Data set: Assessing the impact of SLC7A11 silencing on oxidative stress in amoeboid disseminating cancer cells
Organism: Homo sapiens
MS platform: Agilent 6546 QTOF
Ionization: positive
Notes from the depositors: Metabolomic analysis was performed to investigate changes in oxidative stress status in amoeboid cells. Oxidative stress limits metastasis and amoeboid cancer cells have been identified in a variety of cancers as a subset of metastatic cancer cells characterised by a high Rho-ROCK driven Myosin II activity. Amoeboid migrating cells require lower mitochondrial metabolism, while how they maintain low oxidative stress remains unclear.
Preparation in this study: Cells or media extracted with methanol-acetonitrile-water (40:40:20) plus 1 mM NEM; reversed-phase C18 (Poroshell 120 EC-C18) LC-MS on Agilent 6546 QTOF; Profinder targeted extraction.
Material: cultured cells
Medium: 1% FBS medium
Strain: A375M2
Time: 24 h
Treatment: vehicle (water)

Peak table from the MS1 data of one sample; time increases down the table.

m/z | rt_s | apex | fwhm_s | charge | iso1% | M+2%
403.737 | 647 | 1.2e4 | 4 | - | - | -
175.033 | 647 | 8.0e3 | 6 | - | - | -
414.201 | 647 | 5.6e3 | 4 | - | - | -
437.234 | 648 | 2.9e4 | 6 | 1 | 20 | -
445.748 | 648 | 2.2e4 | 5 | 2 | 45 | -
868.507 | 648 | 1.5e4 | 5 | 1 | 52 | -
323.119 | 648 | 1.3e4 | 4 | - | - | -
645.314 | 648 | 8.6e3 | 8 | 2 | 52 | -
1199.654 | 649 | 2.3e4 | 7 | 1 | 64 | 28
606.366 | 649 | 1.7e4 | 6 | 2 | 65 | -
619.309 | 649 | 1.6e4 | 7 | 2 | 69 | -
600.330 | 649 | 1.6e4 | 6 | 2 | 77 | -
785.409 | 649 | 9.2e3 | 8 | - | - | -
158.026 | 649 | 9.0e3 | 13 | - | - | -
366.078 | 649 | 7.5e3 | 13 | - | - | -
609.365 | 649 | 7.3e3 | 8 | - | - | -
415.211 | 649 | 6.5e3 | 6 | 3 | 64 | -
597.852 | 649 | 6.1e3 | 6 | 2 | 76 | -
592.046 | 649 | 6.0e3 | 9 | - | - | -
1194.699 | 649 | 6.0e3 | 8 | 1 | 53 | -
202.052 | 650 | 7.3e3 | 12 | - | - | -
386.136 | 650 | 7.0e3 | 4 | - | - | -
608.312 | 650 | 5.6e3 | 6 | - | - | -
326.130 | 651 | 2.3e4 | 8 | 1 | 22 | -
521.306 | 651 | 9.3e3 | 4 | - | - | -
833.467 | 652 | 3.0e4 | 5 | 1 | 42 | -
460.252 | 652 | 2.0e4 | 5 | 1 | 28 | -
622.342 | 652 | 1.6e4 | 8 | 2 | 62 | -
641.322 | 652 | 1.3e4 | 9 | 2 | 57 | -
370.097 | 652 | 8.6e3 | 4 | - | - | -
166.047 | 652 | 8.0e3 | 9 | - | - | -
197.008 | 652 | 6.5e3 | 6 | - | - | -
1243.680 | 653 | 2.6e4 | 6 | 1 | 68 | 27
296.159 | 653 | 2.5e4 | 5 | - | - | -
917.488 | 653 | 2.2e4 | 5 | 1 | 45 | -
467.761 | 653 | 2.0e4 | 5 | 2 | 38 | -
628.378 | 653 | 1.9e4 | 6 | 2 | 73 | -
374.125 | 653 | 1.7e4 | 9 | - | - | -
459.240 | 653 | 1.5e4 | 9 | - | - | -
828.512 | 653 | 1.4e4 | 5 | 1 | 43 | -
586.029 | 653 | 1.3e4 | 14 | - | - | -
425.750 | 653 | 1.2e4 | 6 | - | - | -
417.238 | 653 | 1.2e4 | 4 | 2 | 46 | -
912.531 | 653 | 1.1e4 | 4 | 1 | 48 | -
1238.726 | 653 | 1.0e4 | 6 | 1 | 65 | -
429.886 | 653 | 1.0e4 | 12 | 3 | 65 | -
183.148 | 653 | 9.9e3 | 5 | - | - | -
291.093 | 653 | 9.2e3 | 6 | - | - | -
251.101 | 653 | 8.7e3 | 5 | - | - | -
668.999 | 653 | 5.6e3 | 4 | - | - | -
127.086 | 654 | 3.6e4 | 6 | - | - | -
471.058 | 654 | 3.2e4 | 5 | - | - | -
113.070 | 654 | 3.2e4 | 6 | - | - | -
416.084 | 654 | 2.7e4 | 14 | 1 | 21 | -
295.095 | 654 | 2.0e4 | 6 | - | - | -
229.153 | 654 | 1.8e4 | 6 | - | - | -
557.252 | 654 | 1.6e4 | 4 | - | - | -
382.103 | 654 | 1.5e4 | 5 | - | - | -
112.111 | 654 | 1.4e4 | 6 | - | - | -
457.070 | 654 | 1.4e4 | 5 | - | - | -
493.038 | 654 | 1.3e4 | 6 | - | - | -
143.081 | 654 | 1.2e4 | 5 | - | - | -
141.101 | 654 | 1.1e4 | 5 | - | - | -
144.065 | 654 | 1.1e4 | 6 | - | - | -
212.036 | 654 | 1.1e4 | 6 | - | - | -
110.975 | 654 | 8.5e3 | 6 | - | - | -
325.122 | 654 | 8.2e3 | 5 | - | - | -
574.284 | 654 | 7.3e3 | 10 | - | - | -
647.020 | 654 | 7.2e3 | 4 | - | - | -
158.116 | 654 | 7.1e3 | 7 | - | - | -
551.233 | 654 | 7.0e3 | 4 | - | - | -
455.080 | 654 | 6.9e3 | 4 | - | - | -
113.005 | 654 | 6.7e3 | 10 | - | - | -
509.006 | 654 | 6.6e3 | 4 | - | - | -
515.020 | 654 | 6.3e3 | 4 | - | - | -
341.099 | 654 | 5.9e3 | 4 | - | - | -
667.331 | 654 | 5.7e3 | 7 | - | - | -
348.236 | 655 | 3.6e4 | 7 | 1 | 21 | -
479.243 | 655 | 2.3e4 | 6 | 1 | 34 | -
474.289 | 655 | 1.1e4 | 5 | - | - | -
531.216 | 655 | 7.0e3 | 4 | - | - | -
100.075 | 655 | 6.8e3 | 26 | - | - | -
1282.751 | 655 | 6.3e3 | 6 | 1 | 86 | -
444.561 | 656 | 2.6e4 | 7 | 3 | 69 | -
1287.705 | 656 | 1.7e4 | 7 | 1 | 58 | -
650.391 | 657 | 1.9e4 | 7 | 2 | 61 | -
663.334 | 657 | 1.6e4 | 7 | 2 | 66 | -
644.355 | 657 | 1.4e4 | 6 | 2 | 64 | -
689.341 | 657 | 7.4e3 | 9 | 2 | 72 | -
660.855 | 657 | 6.0e3 | 6 | - | - | -
450.241 | 658 | 3.8e4 | 4 | 2 | 39 | -
489.774 | 658 | 1.8e4 | 5 | 2 | 48 | -
447.763 | 658 | 1.4e4 | 5 | 2 | 49 | -
877.493 | 658 | 1.3e4 | 4 | 1 | 50 | -
260.184 | 658 | 1.3e4 | 4 | - | - | -
872.536 | 658 | 7.7e3 | 4 | - | - | -
492.251 | 659 | 3.5e4 | 5 | 2 | 46 | -
672.405 | 659 | 1.9e4 | 7 | 2 | 66 | -
705.211 | 659 | 1.3e4 | 20 | - | - | -
1331.731 | 659 | 1.1e4 | 7 | 1 | 65 | -
